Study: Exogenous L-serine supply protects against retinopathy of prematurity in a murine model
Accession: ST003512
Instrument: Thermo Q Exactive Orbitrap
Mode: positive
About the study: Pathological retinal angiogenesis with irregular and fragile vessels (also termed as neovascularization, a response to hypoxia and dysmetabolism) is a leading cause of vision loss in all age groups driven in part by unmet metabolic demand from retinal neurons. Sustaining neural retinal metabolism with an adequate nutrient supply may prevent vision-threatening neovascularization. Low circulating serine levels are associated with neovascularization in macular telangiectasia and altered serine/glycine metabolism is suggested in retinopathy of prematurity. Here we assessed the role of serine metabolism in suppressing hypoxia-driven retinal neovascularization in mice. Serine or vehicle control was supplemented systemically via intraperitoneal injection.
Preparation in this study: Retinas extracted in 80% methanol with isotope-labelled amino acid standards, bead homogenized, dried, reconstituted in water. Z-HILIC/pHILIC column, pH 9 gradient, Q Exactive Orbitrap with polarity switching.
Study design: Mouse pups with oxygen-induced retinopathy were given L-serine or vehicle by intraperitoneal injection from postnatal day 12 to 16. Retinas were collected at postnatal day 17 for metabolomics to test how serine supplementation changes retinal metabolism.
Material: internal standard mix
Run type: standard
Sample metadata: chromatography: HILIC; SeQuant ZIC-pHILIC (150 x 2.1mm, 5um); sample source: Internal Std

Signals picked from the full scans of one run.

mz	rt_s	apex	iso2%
139.9876	777	6.2e3	-
262.8869	778	3.3e4	-
74.0718	778	2.0e4	-
267.0340	778	1.9e4	-
356.9512	778	7.8e3	-
294.8346	778	6.4e3	-
167.0251	778	6.0e3	-
164.9200	780	1.8e4	-
261.0360	780	1.5e4	-
160.1075	780	8.4e3	-
180.8937	780	7.2e3	-
358.0544	780	6.3e3	-
177.1268	780	6.2e3	-
283.9567	781	2.6e4	-
308.0899	781	1.1e4	-
345.9872	781	7.1e3	-
322.0163	782	9.0e3	-
113.0539	782	7.2e3	-
131.1176	782	7.1e3	-
150.0545	782	6.3e3	-
299.9689	784	1.9e4	-
283.9661	784	8.2e3	-
140.0104	784	6.9e3	-
257.9585	784	6.9e3	-
176.0911	784	6.3e3	-
120.9660	785	3.6e4	-
305.0262	785	3.0e4	-
321.9507	785	2.7e4	-
355.0177	785	1.0e4	-
116.0635	785	7.0e3	-
151.0610	785	6.5e3	-
138.0910	785	6.0e3	-
283.0444	786	5.8e4	-
244.0391	786	4.5e4	-
343.0110	786	4.5e4	-
113.0710	786	2.2e4	-
364.9929	786	2.0e4	-
266.0210	786	1.1e4	-
444.9591	786	8.6e3	-
157.0733	786	8.6e3	-
